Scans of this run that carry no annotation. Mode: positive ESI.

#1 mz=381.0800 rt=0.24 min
381.080, int 100

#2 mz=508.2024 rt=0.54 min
103.054, int 2; 120.081, int 93; 121.086, int 11; 131.050, int 1; 145.051, int 3; 149.060, int 7; 163.061, int 3; 166.087, int 100; 167.090, int 7; 261.032, int 2; 279.036, int 3; 305.085, int 3; 321.052, int 2; 365.107, int 2; 435.057, int 2

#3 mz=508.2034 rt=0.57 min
107.053, int 3; 120.082, int 74; 121.084, int 7; 131.050, int 5; 149.059, int 8; 163.045, int 3; 166.088, int 100; 167.092, int 11; 261.031, int 4; 262.036, int 3; 279.035, int 13; 305.086, int 4; 321.050, int 5; 365.102, int 5; 435.059, int 4

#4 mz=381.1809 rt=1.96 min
115.005, int 4; 129.020, int 3; 147.034, int 13; 151.026, int 3; 165.046, int 19; 183.056, int 4; 187.066, int 15; 205.076, int 57; 206.081, int 4; 223.086, int 61; 224.089, int 5; 233.071, int 100; 234.075, int 6; 251.025, int 3; 251.081, int 77; 252.085, int 11; 335.180, int 3

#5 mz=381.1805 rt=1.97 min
70.983, int 4; 112.991, int 2; 129.022, int 6; 131.003, int 2; 133.018, int 4; 147.034, int 20; 165.045, int 23; 166.046, int 4; 179.060, int 2; 183.053, int 7; 187.065, int 11; 205.076, int 61; 206.079, int 6; 223.086, int 65; 224.087, int 6; 233.071, int 100; 234.076, int 7; 251.081, int 90; 252.086, int 11; 253.082, int 5; 335.175, int 3

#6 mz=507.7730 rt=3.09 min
70.067, int 10; 110.071, int 16; 155.092, int 14; 208.109, int 10; 217.120, int 100; 218.122, int 15; 235.121, int 11; 237.118, int 15; 266.126, int 39; 279.040, int 12; 314.173, int 79; 315.174, int 15; 328.689, int 11; 345.169, int 26; 346.155, int 26; 363.178, int 37; 446.218, int 18; 473.222, int 11; 474.213, int 34; 475.204, int 10; 491.237, int 30; 492.242, int 9

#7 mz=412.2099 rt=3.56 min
86.096, int 6; 104.108, int 25; 125.000, int 8; 127.087, int 16; 130.054, int 3; 155.082, int 9; 184.029, int 4; 184.075, int 100; 185.078, int 5; 229.149, int 6; 244.130, int 3; 394.193, int 4; 412.209, int 15

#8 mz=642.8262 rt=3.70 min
70.067, int 6; 127.088, int 5; 148.064, int 3; 155.083, int 21; 205.083, int 8; 228.135, int 3; 241.133, int 3; 244.127, int 3; 256.130, int 2; 269.128, int 3; 284.125, int 3; 302.136, int 100; 303.139, int 15; 304.146, int 3; 401.201, int 5; 492.265, int 2; 492.767, int 3; 528.279, int 5; 529.281, int 2; 612.300, int 3; 629.324, int 3; 640.295, int 4

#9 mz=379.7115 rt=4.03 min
87.047, int 47; 89.061, int 73; 99.046, int 75; 111.041, int 36; 129.057, int 38; 133.089, int 45; 143.119, int 55; 161.067, int 37; 226.111, int 39; 251.078, int 40; 305.155, int 52; 331.171, int 46; 347.172, int 76; 349.184, int 100; 375.204, int 56

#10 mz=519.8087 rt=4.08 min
72.082, int 27; 86.098, int 36; 112.086, int 18; 116.072, int 76; 155.083, int 60; 159.115, int 47; 185.166, int 100; 186.167, int 22; 187.108, int 34; 201.126, int 22; 213.162, int 34; 219.135, int 20; 240.160, int 15; 245.130, int 13; 254.153, int 15; 313.694, int 12; 314.189, int 14; 342.203, int 16; 342.704, int 15; 385.227, int 14; 410.253, int 32; 411.258, int 13

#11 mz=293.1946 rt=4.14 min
72.083, int 20; 73.084, int 3; 138.128, int 6; 157.055, int 11; 171.066, int 3; 175.062, int 10; 189.080, int 7; 193.074, int 10; 193.123, int 12; 194.084, int 9; 202.130, int 4; 207.091, int 14; 212.097, int 31; 213.100, int 5; 230.108, int 100; 231.111, int 8; 239.109, int 4; 248.118, int 91; 249.123, int 10; 250.122, int 4; 257.118, int 13; 258.119, int 3

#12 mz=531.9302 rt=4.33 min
70.067, int 6; 91.055, int 6; 119.051, int 13; 136.076, int 100; 137.078, int 11; 147.045, int 12; 164.072, int 5; 169.141, int 11; 181.098, int 7; 202.088, int 8; 275.102, int 5; 292.130, int 5; 356.689, int 4; 358.196, int 9; 358.691, int 7; 379.211, int 5; 391.875, int 4; 486.751, int 4; 507.271, int 7; 507.770, int 5; 516.787, int 4; 530.260, int 8

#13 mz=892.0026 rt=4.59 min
136.077, int 67; 181.097, int 26; 199.183, int 47; 227.176, int 82; 258.110, int 31; 292.131, int 71; 390.237, int 28; 405.216, int 17; 407.267, int 20; 421.174, int 51; 518.297, int 29; 534.259, int 21; 568.333, int 21; 568.836, int 16; 573.314, int 19; 647.340, int 58; 648.344, int 25; 769.444, int 25; 826.458, int 71; 827.462, int 38; 833.971, int 18; 892.002, int 100

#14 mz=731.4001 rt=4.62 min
70.068, int 6; 116.072, int 26; 183.150, int 6; 187.144, int 100; 188.149, int 10; 211.146, int 16; 215.140, int 36; 223.161, int 6; 326.209, int 6; 365.194, int 9; 413.201, int 8; 431.217, int 10; 478.279, int 5; 494.238, int 9; 559.802, int 5; 607.300, int 6; 622.029, int 6; 708.334, int 6; 731.399, int 7

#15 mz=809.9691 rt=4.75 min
169.135, int 100; 183.150, int 39; 195.076, int 25; 197.129, int 79; 211.144, int 32; 212.105, int 37; 213.088, int 28; 230.115, int 99; 240.099, int 43; 258.109, int 90; 310.213, int 28; 338.137, int 36; 342.239, int 75; 409.209, int 34; 437.204, int 45; 681.420, int 82; 681.918, int 69; 682.421, int 25; 800.964, int 46; 801.463, int 45; 801.965, int 26; 809.970, int 92

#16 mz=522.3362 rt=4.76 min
70.067, int 8; 84.045, int 7; 86.098, int 16; 110.071, int 11; 130.052, int 59; 147.077, int 66; 166.063, int 19; 183.150, int 31; 211.145, int 45; 223.156, int 16; 234.125, int 24; 251.152, int 100; 252.156, int 16; 260.162, int 20; 308.202, int 12; 324.229, int 10; 336.219, int 7; 364.237, int 61; 365.238, int 12; 376.200, int 22; 421.280, int 11; 461.291, int 15

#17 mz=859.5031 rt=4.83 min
169.135, int 39; 197.129, int 31; 211.145, int 18; 230.115, int 44; 231.171, int 24; 240.099, int 22; 258.109, int 54; 310.214, int 18; 338.136, int 18; 437.205, int 26; 441.308, int 27; 559.330, int 17; 567.314, int 18; 615.871, int 29; 616.373, int 21; 730.951, int 43; 731.453, int 38; 731.955, int 19; 850.497, int 37; 850.999, int 40; 851.499, int 23; 859.502, int 100

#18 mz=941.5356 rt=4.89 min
136.076, int 41; 169.135, int 12; 181.098, int 25; 197.130, int 12; 211.145, int 14; 231.171, int 18; 275.103, int 12; 292.130, int 78; 293.133, int 13; 421.173, int 65; 422.176, int 12; 441.308, int 26; 615.871, int 12; 617.293, int 15; 730.377, int 18; 730.953, int 19; 731.453, int 15; 825.953, int 17; 826.453, int 16; 882.494, int 13; 882.997, int 14; 941.536, int 100

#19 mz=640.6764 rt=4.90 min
86.097, int 5; 91.056, int 5; 119.047, int 4; 136.076, int 100; 137.078, int 9; 147.044, int 11; 169.134, int 12; 181.098, int 34; 195.074, int 3; 197.125, int 6; 202.086, int 3; 213.089, int 3; 230.117, int 5; 258.080, int 5; 258.107, int 3; 264.136, int 3; 275.103, int 7; 292.132, int 15; 421.166, int 4; 507.271, int 3; 595.313, int 3

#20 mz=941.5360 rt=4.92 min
136.076, int 55; 169.134, int 14; 181.098, int 31; 197.129, int 19; 211.145, int 16; 231.171, int 18; 275.103, int 17; 292.130, int 100; 293.135, int 14; 421.173, int 78; 422.176, int 18; 441.308, int 33; 615.872, int 14; 617.293, int 17; 730.377, int 22; 730.952, int 19; 731.456, int 17; 825.954, int 16; 826.457, int 17; 882.496, int 16; 882.998, int 16; 941.537, int 88

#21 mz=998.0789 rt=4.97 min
101.072, int 14; 136.076, int 15; 211.146, int 13; 231.171, int 14; 249.161, int 27; 258.110, int 41; 277.157, int 18; 292.129, int 12; 405.214, int 60; 406.217, int 16; 421.173, int 13; 441.310, int 32; 534.258, int 55; 535.262, int 18; 730.379, int 12; 730.957, int 18; 843.462, int 19; 882.497, int 16; 883.001, int 17; 939.035, int 14; 939.538, int 13; 998.079, int 100

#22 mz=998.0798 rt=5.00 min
101.073, int 22; 136.077, int 20; 197.131, int 16; 211.144, int 16; 230.114, int 14; 231.172, int 16; 249.159, int 36; 258.109, int 44; 277.158, int 24; 292.131, int 21; 405.215, int 72; 406.219, int 22; 421.176, int 18; 441.305, int 44; 534.258, int 78; 535.260, int 14; 730.378, int 18; 730.954, int 23; 843.456, int 17; 882.496, int 19; 882.996, int 14; 998.078, int 100

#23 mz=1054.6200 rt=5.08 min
136.077, int 18; 199.182, int 14; 211.145, int 12; 227.176, int 30; 258.111, int 14; 292.131, int 37; 390.239, int 16; 407.267, int 11; 421.173, int 33; 441.308, int 31; 518.297, int 26; 534.257, int 14; 619.344, int 13; 647.340, int 64; 648.343, int 23; 843.462, int 11; 939.037, int 13; 939.538, int 12; 956.549, int 15; 995.582, int 10; 996.084, int 11; 1054.620, int 100

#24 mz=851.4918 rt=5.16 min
70.067, int 10; 86.098, int 21; 169.134, int 71; 183.151, int 30; 197.129, int 19; 211.145, int 34; 231.172, int 56; 324.231, int 17; 338.136, int 60; 339.139, int 13; 409.210, int 62; 410.213, int 13; 437.206, int 100; 438.208, int 24; 441.308, int 34; 550.290, int 30; 551.291, int 12; 607.310, int 16; 615.874, int 9; 630.841, int 12; 711.395, int 12; 735.910, int 10

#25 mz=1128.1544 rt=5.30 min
233.166, int 31; 258.113, int 17; 261.161, int 76; 262.163, int 12; 292.132, int 19; 374.244, int 65; 375.248, int 19; 405.216, int 14; 421.172, int 30; 441.309, int 41; 509.307, int 12; 534.257, int 15; 537.307, int 24; 665.366, int 23; 666.377, int 14; 794.411, int 55; 795.411, int 29; 1012.569, int 15; 1013.073, int 12; 1094.677, int 13; 1103.612, int 15; 1128.157, int 100

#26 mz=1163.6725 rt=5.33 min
219.114, int 30; 231.172, int 11; 258.112, int 13; 292.131, int 20; 324.231, int 16; 332.199, int 100; 333.203, int 25; 421.176, int 12; 441.311, int 28; 445.283, int 57; 446.283, int 15; 580.347, int 15; 608.350, int 31; 736.402, int 20; 837.445, int 11; 865.444, int 49; 866.448, int 21; 898.549, int 12; 1094.668, int 11; 1151.691, int 26; 1152.695, int 15; 1163.670, int 61

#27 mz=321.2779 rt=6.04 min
127.075, int 5; 139.073, int 6; 209.153, int 100; 210.154, int 12; 321.275, int 11

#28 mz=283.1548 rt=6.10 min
115.056, int 26; 135.045, int 31; 143.049, int 29; 149.013, int 5; 151.100, int 3; 159.047, int 9; 171.046, int 28; 173.063, int 13; 201.056, int 100; 202.056, int 8

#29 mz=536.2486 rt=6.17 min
117.074, int 6; 131.089, int 11; 135.011, int 6; 144.076, int 5; 214.161, int 32; 296.160, int 10; 356.188, int 10; 416.209, int 16; 476.229, int 66; 477.234, int 22; 536.248, int 100

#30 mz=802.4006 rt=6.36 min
122.063, int 2; 142.027, int 2; 152.072, int 5; 220.038, int 18; 221.040, int 2; 250.051, int 6; 263.237, int 2; 268.060, int 4; 286.071, int 2; 337.275, int 100; 338.278, int 20; 339.286, int 2; 430.113, int 3; 448.122, int 2; 466.130, int 4; 556.304, int 11; 557.311, int 3; 586.316, int 2; 587.322, int 2; 604.322, int 2; 766.378, int 3; 802.399, int 3

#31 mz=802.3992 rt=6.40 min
188.093, int 4; 220.038, int 32; 250.045, int 5; 337.277, int 100; 338.279, int 27; 466.132, int 6; 556.307, int 17; 557.313, int 5; 586.325, int 4

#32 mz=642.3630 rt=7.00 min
122.060, int 7; 140.072, int 6; 152.071, int 13; 170.084, int 3; 188.093, int 38; 189.100, int 2; 206.103, int 8; 220.035, int 5; 224.116, int 2; 265.252, int 2; 294.081, int 6; 339.291, int 100; 340.294, int 17; 540.312, int 10; 541.310, int 3; 558.254, int 2; 558.321, int 36; 559.321, int 10; 560.330, int 4; 606.339, int 8; 607.346, int 2; 642.358, int 4

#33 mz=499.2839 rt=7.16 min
120.967, int 6; 154.943, int 3; 184.074, int 13; 190.964, int 3; 195.004, int 9; 228.980, int 6; 242.285, int 6; 308.948, int 3; 339.226, int 5; 339.291, int 37; 340.295, int 8; 364.977, int 4; 379.285, int 4; 419.192, int 4; 441.239, int 12; 457.206, int 6; 459.251, int 100; 460.254, int 17; 475.216, int 65; 476.220, int 14; 477.215, int 3; 493.226, int 5

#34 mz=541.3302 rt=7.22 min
104.107, int 16; 146.981, int 7; 184.074, int 6; 242.285, int 16; 243.292, int 5; 339.289, int 16; 475.209, int 5; 485.267, int 100; 486.275, int 14; 539.322, int 15

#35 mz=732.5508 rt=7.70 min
89.061, int 36; 131.073, int 8; 133.087, int 100; 134.092, int 11; 161.120, int 3; 175.099, int 12; 177.114, int 54; 178.116, int 5; 179.127, int 3; 184.073, int 6; 221.138, int 9; 265.167, int 8; 309.190, int 9; 327.202, int 5; 397.239, int 5; 415.256, int 4; 459.278, int 3; 503.305, int 3; 547.333, int 57; 548.337, int 17; 644.007, int 4; 732.543, int 31

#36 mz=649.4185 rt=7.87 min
109.100, int 10; 155.107, int 12; 173.017, int 4; 173.120, int 6; 184.040, int 4; 184.074, int 100; 185.075, int 7; 226.148, int 8; 229.149, int 5; 239.235, int 6; 242.134, int 4; 244.155, int 15; 270.317, int 6; 271.319, int 4; 313.277, int 10; 339.293, int 5; 467.374, int 66; 468.380, int 17; 505.393, int 17; 506.400, int 6; 508.402, int 20; 509.406, int 10

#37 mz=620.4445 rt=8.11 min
289.946, int 2; 331.956, int 4; 351.964, int 2; 393.972, int 6; 413.976, int 4; 415.974, int 3; 455.991, int 5; 475.996, int 7; 477.992, int 11; 478.992, int 2; 540.008, int 32; 541.011, int 3; 558.020, int 9; 620.445, int 100

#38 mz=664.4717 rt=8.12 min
133.086, int 4; 135.117, int 3; 184.076, int 49; 309.282, int 20; 310.293, int 3; 393.209, int 4; 481.386, int 3; 520.406, int 5; 521.411, int 3; 525.415, int 5; 622.034, int 27; 662.438, int 3; 664.470, int 100

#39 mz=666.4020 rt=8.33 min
95.086, int 10; 125.099, int 7; 135.079, int 6; 141.093, int 5; 159.099, int 5; 184.075, int 100; 203.135, int 6; 215.129, int 8; 228.124, int 8; 265.256, int 7; 337.111, int 6; 339.299, int 9; 341.316, int 8; 354.308, int 5; 481.388, int 70; 482.392, int 43; 523.404, int 69; 524.406, int 37; 525.404, int 8; 622.035, int 60; 664.452, int 11

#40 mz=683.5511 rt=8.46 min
231.146, int 2; 350.263, int 13; 350.764, int 6; 351.264, int 2; 353.271, int 100; 354.275, int 22; 355.277, int 3; 495.409, int 2

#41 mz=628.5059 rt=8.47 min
89.061, int 48; 90.066, int 2; 107.073, int 3; 117.040, int 4; 133.088, int 100; 134.070, int 3; 134.093, int 7; 175.096, int 4; 177.116, int 51; 178.118, int 3; 184.077, int 18; 221.144, int 11; 283.173, int 6; 309.194, int 2; 327.204, int 7; 371.233, int 10; 415.259, int 82; 416.261, int 18; 625.046, int 5; 628.505, int 15

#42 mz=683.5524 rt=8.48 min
109.103, int 2; 155.110, int 1; 173.121, int 1; 229.148, int 1; 231.146, int 2; 242.143, int 1; 341.310, int 1; 350.264, int 11; 350.766, int 5; 351.267, int 1; 353.272, int 100; 354.275, int 23; 355.279, int 3; 495.411, int 18; 496.416, int 8; 497.419, int 2

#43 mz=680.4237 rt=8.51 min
109.104, int 10; 155.014, int 2; 155.110, int 7; 173.121, int 7; 180.142, int 1; 184.077, int 9; 229.147, int 6; 242.144, int 7; 267.274, int 5; 341.311, int 7; 342.314, int 2; 352.158, int 2; 353.272, int 3; 354.307, int 3; 421.278, int 2; 495.412, int 100; 496.416, int 38; 497.419, int 7; 616.407, int 2; 617.408, int 2; 677.489, int 2; 678.486, int 2

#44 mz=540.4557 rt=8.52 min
87.047, int 3; 89.061, int 45; 133.088, int 100; 134.090, int 6; 175.100, int 3; 177.115, int 44; 178.118, int 5; 221.147, int 4; 239.146, int 5; 283.183, int 13; 327.151, int 3; 327.207, int 77; 328.214, int 14; 379.292, int 3

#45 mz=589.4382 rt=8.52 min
184.079, int 10; 411.370, int 12; 587.555, int 17; 589.437, int 100

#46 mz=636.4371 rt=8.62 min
95.087, int 1; 109.105, int 10; 110.109, int 1; 137.099, int 1; 155.112, int 8; 173.122, int 7; 180.142, int 1; 184.078, int 15; 185.080, int 2; 198.154, int 5; 229.148, int 6; 267.272, int 4; 278.122, int 1; 310.314, int 2; 341.314, int 5; 352.160, int 2; 495.415, int 100; 496.419, int 36; 497.423, int 4; 498.425, int 1; 618.424, int 3; 636.436, int 1

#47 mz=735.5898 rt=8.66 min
184.079, int 38; 379.293, int 100; 380.296, int 24; 381.275, int 8; 551.453, int 5

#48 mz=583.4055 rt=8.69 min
175.136, int 3; 309.285, int 5; 389.265, int 4; 447.303, int 3; 505.336, int 4; 506.348, int 3; 558.027, int 2; 580.367, int 8; 580.870, int 5; 581.363, int 3; 583.406, int 100

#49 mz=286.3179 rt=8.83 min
116.109, int 8; 130.128, int 3; 135.047, int 6; 171.049, int 4; 201.062, int 11; 256.274, int 3; 284.302, int 100; 286.316, int 8

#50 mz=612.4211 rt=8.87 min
184.079, int 3; 331.217, int 3; 365.128, int 3; 447.303, int 6; 612.427, int 100

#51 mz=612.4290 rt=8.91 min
117.097, int 3; 175.139, int 4; 331.222, int 3; 389.258, int 3; 447.302, int 5; 448.307, int 3; 505.344, int 5; 612.427, int 100

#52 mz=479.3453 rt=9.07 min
195.103, int 21; 285.249, int 17; 309.286, int 3; 365.110, int 4; 479.344, int 100

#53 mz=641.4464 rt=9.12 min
175.140, int 2; 184.076, int 2; 186.127, int 3; 311.300, int 2; 389.263, int 5; 447.301, int 3; 505.343, int 3; 563.385, int 4; 641.447, int 100

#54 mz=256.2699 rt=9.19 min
69.073, int 2; 70.069, int 5; 81.073, int 2; 83.088, int 4; 84.084, int 15; 95.088, int 2; 97.105, int 2; 98.099, int 4; 112.114, int 2; 140.147, int 2; 238.259, int 18; 239.258, int 3; 256.270, int 100

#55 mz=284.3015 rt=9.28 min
135.050, int 3; 143.053, int 5; 173.067, int 3; 201.060, int 10; 282.282, int 4; 284.302, int 100

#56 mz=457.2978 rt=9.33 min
289.106, int 18; 345.170, int 49; 346.170, int 10; 401.233, int 100; 402.181, int 3; 402.238, int 36; 403.242, int 4; 457.294, int 6

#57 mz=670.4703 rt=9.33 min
117.094, int 2; 157.108, int 2; 184.048, int 1; 184.078, int 36; 186.123, int 2; 233.177, int 1; 313.205, int 3; 331.210, int 2; 365.118, int 2; 389.259, int 4; 447.295, int 3; 448.304, int 2; 505.342, int 3; 563.362, int 2; 612.448, int 4; 621.422, int 2; 622.020, int 2; 667.453, int 2; 667.512, int 3; 670.469, int 100

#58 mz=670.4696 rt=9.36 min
117.093, int 3; 184.078, int 49; 313.207, int 3; 331.219, int 3; 371.253, int 3; 389.262, int 4; 447.304, int 5; 448.311, int 3; 505.346, int 3; 612.452, int 5; 622.042, int 8; 666.508, int 3; 667.426, int 3; 667.509, int 4; 670.467, int 100

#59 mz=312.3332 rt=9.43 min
71.052, int 1; 88.078, int 16; 89.082, int 1; 130.125, int 1; 144.144, int 1; 149.063, int 1; 242.288, int 1; 310.321, int 1; 312.333, int 100

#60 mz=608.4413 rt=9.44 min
85.104, int 5; 95.086, int 6; 109.102, int 3; 137.136, int 4; 155.147, int 11; 183.177, int 3; 184.080, int 5; 198.190, int 9; 203.064, int 2; 211.212, int 4; 229.181, int 2; 239.242, int 6; 282.288, int 3; 313.277, int 5; 423.320, int 3; 467.419, int 100; 468.423, int 37; 469.426, int 6; 507.377, int 2

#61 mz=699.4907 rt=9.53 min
138.058, int 3; 184.078, int 47; 185.082, int 5; 264.269, int 2; 301.110, int 4; 389.257, int 4; 447.307, int 4; 505.346, int 3; 563.394, int 3; 621.424, int 3; 699.489, int 100

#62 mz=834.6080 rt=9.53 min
224.243, int 7; 236.242, int 95; 237.246, int 16; 252.274, int 4; 254.253, int 15; 255.256, int 4; 264.274, int 41; 265.277, int 8; 282.286, int 7; 423.317, int 3; 437.297, int 4; 462.476, int 8; 474.476, int 21; 475.481, int 10; 476.491, int 4; 492.487, int 100; 493.491, int 38; 494.491, int 7; 654.543, int 3; 816.597, int 19; 817.600, int 10; 818.603, int 3

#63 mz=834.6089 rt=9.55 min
224.242, int 8; 236.242, int 100; 237.246, int 18; 252.274, int 4; 254.253, int 16; 255.257, int 3; 256.267, int 3; 264.275, int 41; 265.278, int 8; 282.286, int 6; 462.476, int 7; 463.481, int 3; 474.477, int 20; 475.480, int 8; 476.489, int 5; 492.487, int 98; 493.490, int 35; 494.494, int 7; 654.540, int 2; 816.597, int 17; 817.602, int 8; 818.604, int 3

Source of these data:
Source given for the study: food metagenome
Mass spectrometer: maXis
Preparation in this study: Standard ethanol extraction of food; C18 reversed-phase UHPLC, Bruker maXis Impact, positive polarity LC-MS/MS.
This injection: food item: butter; method: C18 RP-UHPLC, positive polarity, maXis Impact; extract: ethanol; material: food
Project: GFOP - Food - Plate9 complex
Tags: Global FoodOmics, GFOP, food, complex, metabolome, microbiome
